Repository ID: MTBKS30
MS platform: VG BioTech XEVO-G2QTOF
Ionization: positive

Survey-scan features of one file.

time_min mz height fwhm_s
6.54 253.181 1.5e2 4
6.54 153.132 1.4e2 2
6.55 566.207 2.0e2 3
6.55 397.345 1.2e2 2
6.55 89.506 1.1e2 10
6.55 112.518 2.2e2 1
6.55 171.993 1.4e2 1
6.55 185.155 1.3e2 3
6.55 188.954 1.2e2 2
6.56 184.979 1.1e2 2
6.56 293.215 1.2e2 2
6.56 209.151 1.1e2 2
6.56 186.951 1.4e2 2
6.57 565.205 3.4e2 2
6.57 154.989 1.2e2 14
6.57 135.117 1.1e2 2
6.57 163.040 2.8e2 1
6.57 153.127 2.3e2 3
6.57 147.928 1.5e2 2
6.57 195.993 1.4e2 6
6.57 149.930 1.1e2 2
6.57 295.225 2.0e2 9
6.57 355.101 1.6e2 9
6.58 707.357 2.8e2 3
6.58 223.988 1.5e2 3
6.58 139.985 1.5e2 14
6.58 128.949 2.1e2 1
6.58 186.955 1.5e2 5
6.58 197.153 1.3e2 8
6.58 188.958 1.7e2 6
6.59 707.371 2.0e2 4
6.60 325.089 3.7e2 5
6.60 324.102 2.2e2 6
6.60 326.088 1.9e2 5
6.61 510.177 4.0e2 5
6.61 316.106 3.7e2 5
6.61 566.151 3.0e2 4
6.61 512.214 1.7e2 7
6.61 304.574 1.5e2 5
6.61 326.587 1.5e2 3
6.61 334.579 1.4e2 7
6.64 332.082 3.2e2 5
6.64 568.226 2.9e2 6
6.64 551.157 2.6e2 5
6.64 836.420 2.2e2 4
6.64 324.095 2.0e2 6
6.64 334.094 1.3e2 6
6.64 554.228 1.1e2 5
6.66 334.084 4.0e2 5
6.66 553.247 2.8e2 5
6.66 545.215 1.6e2 4
6.66 551.176 1.4e2 5
6.67 550.167 2.1e2 6
6.68 293.211 2.0e2 4
6.68 333.582 1.6e2 3
6.69 355.092 1.2e2 6
6.70 186.979 1.3e2 2
6.70 157.121 1.2e2 3
6.71 494.198 3.3e2 2
6.71 130.966 2.7e2 5
6.71 190.957 2.0e2 7
6.71 558.253 1.5e2 2
6.71 183.139 1.1e2 2
6.72 293.204 1.2e2 2
6.73 495.201 3.2e2 2
6.73 186.955 2.4e2 3
6.73 184.980 1.7e2 2
6.73 110.020 3.5e2 5
6.73 112.518 1.3e2 6
6.73 721.375 1.6e2 2
6.73 171.136 1.6e2 3
6.73 167.143 1.3e2 6
6.74 102.032 1.8e2 4
6.74 495.208 2.4e2 2
6.74 153.124 2.0e2 3
6.74 496.202 1.2e2 2
6.75 169.979 2.1e2 5
6.75 503.213 1.7e2 2
6.75 450.113 1.1e2 4
6.75 541.226 3.7e2 4
6.75 90.504 1.9e2 2
6.75 503.193 1.2e2 5
6.75 186.960 1.1e2 1
6.75 90.507 2.2e2 4
6.75 529.205 1.6e2 2
6.75 199.988 1.3e2 1
6.75 524.219 1.1e2 2
6.76 586.291 2.5e2 2
6.76 559.250 1.4e2 2
6.76 587.275 1.4e2 3
6.76 89.507 1.1e2 3
6.76 509.194 2.1e2 1
6.77 579.184 3.2e2 5
6.77 503.202 1.9e2 2
6.77 293.211 2.0e2 5
6.77 128.946 1.7e2 3
6.80 111.520 3.4e2 10
6.80 493.190 2.6e2 3
6.80 171.144 2.1e2 2
6.80 139.989 1.8e2 4
6.80 188.953 1.6e2 5
6.80 186.982 1.6e2 3
6.80 580.177 1.2e2 2
6.80 523.222 1.2e2 3
6.80 544.281 1.4e2 3
6.80 169.974 1.3e2 4
6.80 130.964 2.1e2 3
6.80 186.958 1.1e2 2
6.80 141.980 1.1e2 1
6.81 182.959 1.5e2 3
6.81 140.998 1.2e2 4
6.81 421.228 2.1e2 1
6.81 481.220 2.0e2 4
6.81 441.303 1.4e2 3
6.81 645.397 1.3e2 2
6.82 422.242 1.8e2 4
6.82 449.103 1.7e2 3
6.83 394.248 1.7e2 1
6.83 393.231 2.9e2 4
6.83 510.193 1.8e2 3
6.84 113.016 1.6e2 7
6.85 586.222 2.8e2 2
6.85 520.220 2.8e2 3
6.85 591.232 1.1e2 3
6.86 501.191 2.2e2 3
6.86 614.260 1.8e2 2
6.86 603.156 2.1e2 3
6.86 149.930 1.7e2 9
6.87 197.152 1.3e2 2
6.87 521.212 2.0e2 3
6.87 141.984 1.4e2 2
6.88 534.226 1.5e2 1
6.88 511.189 1.3e2 4
6.88 618.311 1.1e2 2
6.89 153.129 1.9e2 2
6.89 501.204 1.2e2 2
6.89 139.987 2.1e2 2
6.89 223.984 1.5e2 1
6.89 393.249 1.5e2 3
6.90 157.999 1.7e2 2
6.90 406.280 1.5e2 1
6.90 198.182 1.3e2 1
6.90 619.318 1.1e2 1
6.90 211.164 1.7e2 2
6.90 199.166 1.4e2 2
6.90 89.505 1.4e2 2
6.90 209.155 1.4e2 2
6.90 130.049 1.3e2 3
6.90 190.954 1.3e2 5
6.90 149.134 1.2e2 1
6.90 169.085 2.0e2 2
6.90 393.233 1.8e2 2
6.90 251.135 1.8e2 3
6.90 504.301 1.3e2 2
6.90 147.933 1.2e2 4
6.91 534.217 2.1e2 2
6.91 690.377 1.3e2 1
6.91 442.304 3.8e2 2
6.91 690.347 2.6e2 2
6.91 653.325 2.5e2 3
6.91 405.267 1.5e2 3
6.91 632.268 1.5e2 3
6.91 181.121 3.2e2 3
6.91 631.277 2.7e2 1
6.91 449.107 1.6e2 2
6.92 184.986 3.3e2 5
6.92 211.169 1.9e2 1
6.92 147.928 1.4e2 4
6.92 188.955 1.2e2 1
6.92 128.953 1.4e2 5
6.92 183.136 1.4e2 2
6.92 309.221 1.2e2 2
6.92 535.211 1.2e2 1
6.93 91.504 1.6e2 3
6.93 253.218 1.1e2 3
6.93 94.045 1.1e2 7
6.94 102.034 1.6e2 2
6.94 185.151 1.4e2 6
6.94 128.949 1.1e2 5
6.96 199.170 1.8e2 6
6.96 534.225 1.6e2 2
6.97 167.145 1.5e2 2
6.97 153.130 1.4e2 3
6.97 188.953 1.1e2 3
6.98 163.038 3.2e2 7
6.98 223.991 2.4e2 2
6.98 90.505 3.5e2 3
6.98 91.501 1.1e2 1
6.98 169.979 3.1e2 1
6.98 147.932 1.5e2 1
6.99 111.521 2.5e2 9
6.99 295.228 1.4e2 2
7.00 293.215 1.6e2 2
7.00 533.243 1.1e2 1
7.00 169.974 1.3e2 3
7.00 148.059 2.1e2 2
7.00 153.126 1.6e2 1
7.00 197.154 1.3e2 1
7.01 110.023 1.7e2 2
7.01 149.930 1.6e2 3
7.01 113.057 1.3e2 2
7.02 509.185 1.2e2 3
7.02 186.957 1.9e2 4
7.02 130.966 1.4e2 2
7.03 163.040 2.9e2 5
7.03 293.210 1.5e2 3
7.03 405.281 3.4e2 1
7.03 111.522 3.2e2 2
7.03 521.256 3.1e2 2
7.03 90.505 2.9e2 4
7.03 183.138 1.5e2 1
7.04 424.279 1.2e2 2
7.04 324.214 1.6e2 2
7.04 441.295 1.6e2 3
7.04 405.274 2.4e2 2
7.05 405.286 2.2e2 2
7.05 423.290 3.9e2 1
7.05 184.980 2.1e2 2
7.05 540.261 1.3e2 2
7.05 147.932 1.3e2 2
7.05 295.226 1.1e2 3
7.05 214.093 2.7e2 2
7.05 199.168 1.6e2 2
7.05 141.985 1.4e2 1
7.06 149.933 1.7e2 1
7.06 521.265 2.0e2 2
7.06 128.951 1.7e2 6
7.06 91.503 1.6e2 3
7.06 183.134 1.5e2 1
7.06 190.957 1.3e2 4
7.07 139.988 2.1e2 1
7.07 188.963 1.3e2 1
7.07 423.280 1.7e2 2
7.07 156.990 1.7e2 1
7.07 449.110 1.4e2 2
7.07 158.003 1.3e2 1
7.08 141.983 1.9e2 1
7.08 251.137 1.7e2 3
7.08 188.955 1.4e2 7
7.09 214.084 2.0e2 1
7.09 142.123 1.3e2 5
7.09 224.166 1.3e2 1
7.09 110.020 3.2e2 1
7.09 148.060 2.1e2 3
7.09 149.133 2.0e2 2
7.09 295.230 1.4e2 2
7.10 130.965 2.0e2 1
7.10 185.153 1.7e2 1
7.10 176.092 1.5e2 1
7.10 186.980 2.2e2 2
7.10 423.290 1.5e2 1
7.10 169.975 1.5e2 5
7.10 89.507 1.1e2 3
7.10 199.172 2.1e2 2
7.10 130.050 1.4e2 3
7.10 405.274 1.1e2 1
7.11 182.959 1.4e2 3
7.11 94.046 1.3e2 4
7.11 130.963 1.4e2 5
7.11 156.992 1.2e2 3
7.14 199.171 1.4e2 6
7.15 185.155 1.6e2 3
7.15 91.502 1.6e2 1
7.15 355.104 1.3e2 3
7.15 147.931 1.2e2 7
7.15 190.956 1.2e2 4
7.16 529.187 2.6e2 3
7.16 529.205 2.5e2 4
7.16 130.050 2.2e2 1
7.16 169.980 1.6e2 3
7.16 251.138 1.5e2 1
7.16 186.984 1.4e2 5
7.18 153.132 1.5e2 1
7.18 141.983 1.2e2 2
7.18 148.056 1.1e2 2
7.18 186.980 1.3e2 2
7.19 110.020 2.3e2 7
7.19 171.150 1.3e2 1
7.19 169.973 1.1e2 2
7.20 188.957 1.4e2 3
7.20 112.519 1.7e2 2
7.20 131.532 1.8e2 1
7.20 185.153 1.4e2 4
7.21 253.214 2.5e2 1
7.21 167.142 1.5e2 3
7.22 147.928 1.1e2 3
7.22 139.986 2.5e2 3
7.22 130.967 2.1e2 5
7.22 90.509 2.1e2 3
7.22 169.975 1.9e2 1
7.22 449.115 1.4e2 2
7.22 171.139 1.1e2 2
7.22 142.124 1.4e2 3
7.22 147.931 1.3e2 7
7.22 167.137 1.2e2 3
7.23 163.039 3.8e2 3
7.23 184.983 2.7e2 3
7.23 113.017 2.0e2 2
7.23 91.503 1.7e2 4
7.23 94.045 1.7e2 2
7.23 223.988 1.3e2 3
7.23 449.094 1.2e2 2
7.24 128.949 1.4e2 7
7.24 139.988 2.1e2 3
7.24 102.032 1.7e2 2
7.24 149.928 1.3e2 3
7.25 90.505 3.2e2 4
7.25 111.522 2.2e2 1
7.25 113.016 2.0e2 2
7.25 467.252 1.6e2 3
7.25 251.135 1.2e2 4
7.25 343.293 1.1e2 2
7.26 184.984 3.8e2 4
7.26 185.152 2.0e2 1
7.26 295.227 1.8e2 2
7.26 449.110 1.6e2 2
7.26 186.981 1.5e2 2
7.27 224.166 1.3e2 4
7.27 169.978 1.8e2 4
7.27 355.102 1.2e2 4
7.28 204.138 2.6e2 3
7.28 223.987 1.5e2 3
7.29 171.149 1.6e2 5
7.29 483.231 1.2e2 3
7.31 94.046 3.0e2 3
7.32 251.202 1.6e2 3
7.32 499.232 2.8e2 3
7.32 228.269 1.6e2 2
7.32 188.956 1.8e2 6
7.32 148.059 1.5e2 2
7.32 171.137 1.2e2 3
7.33 163.039 3.5e2 7
7.33 190.954 2.2e2 1
7.33 186.981 1.7e2 2
7.33 112.520 1.6e2 5
7.33 449.115 1.6e2 2
7.33 169.981 1.3e2 3
7.33 171.153 1.1e2 2
7.33 237.194 1.1e2 1
7.33 149.931 2.2e2 1
7.33 516.252 1.9e2 2
7.33 113.016 1.6e2 3
7.34 691.368 1.8e2 1
7.34 156.990 1.7e2 5
7.34 91.503 2.1e2 1
7.34 130.048 1.7e2 3
7.34 190.955 1.4e2 2
7.34 151.036 1.2e2 1
7.34 537.196 1.2e2 2
7.34 223.170 1.2e2 4
7.35 544.292 1.5e2 1
7.35 190.963 1.2e2 2
7.35 147.929 1.1e2 2
7.36 147.933 1.7e2 1
7.36 355.104 1.4e2 1
7.37 186.957 1.5e2 4
7.37 253.222 1.2e2 2
7.37 113.017 1.2e2 1
7.37 112.520 1.6e2 1
7.37 156.992 1.2e2 3
7.37 199.993 1.1e2 1
7.37 160.100 1.1e2 3
7.38 140.995 1.5e2 2
7.38 110.019 2.9e2 6
7.38 163.036 2.3e2 3
7.38 147.928 1.2e2 4
7.39 142.119 1.3e2 1
7.39 149.026 1.3e2 1
7.40 90.505 2.6e2 3
7.40 141.983 1.6e2 3
7.40 130.051 1.5e2 4
7.40 509.187 1.1e2 2
7.40 102.033 1.6e2 1
7.40 169.970 1.1e2 2
7.41 182.962 1.7e2 4
7.41 449.099 1.6e2 2
7.41 223.985 1.3e2 7
7.41 251.201 1.3e2 5
7.42 153.128 1.9e2 7
7.42 355.095 1.5e2 5
7.42 449.113 2.2e2 5
7.42 186.982 2.0e2 3
7.43 158.956 3.6e2 2
7.43 184.987 3.4e2 4
7.43 245.077 1.5e2 2
7.44 182.037 1.4e2 3
7.44 261.052 2.1e2 6
7.44 186.954 1.8e2 3
7.44 223.099 1.7e2 5
7.44 158.969 1.2e2 4
7.45 178.054 3.5e2 4
7.45 153.124 1.6e2 5
7.48 148.059 2.0e2 4
7.48 113.016 1.8e2 6
7.48 160.100 1.1e2 4
7.48 163.038 4.1e2 4
7.48 90.505 3.2e2 3
7.49 537.250 3.2e2 2
7.49 519.237 2.3e2 4
7.49 91.502 1.8e2 6
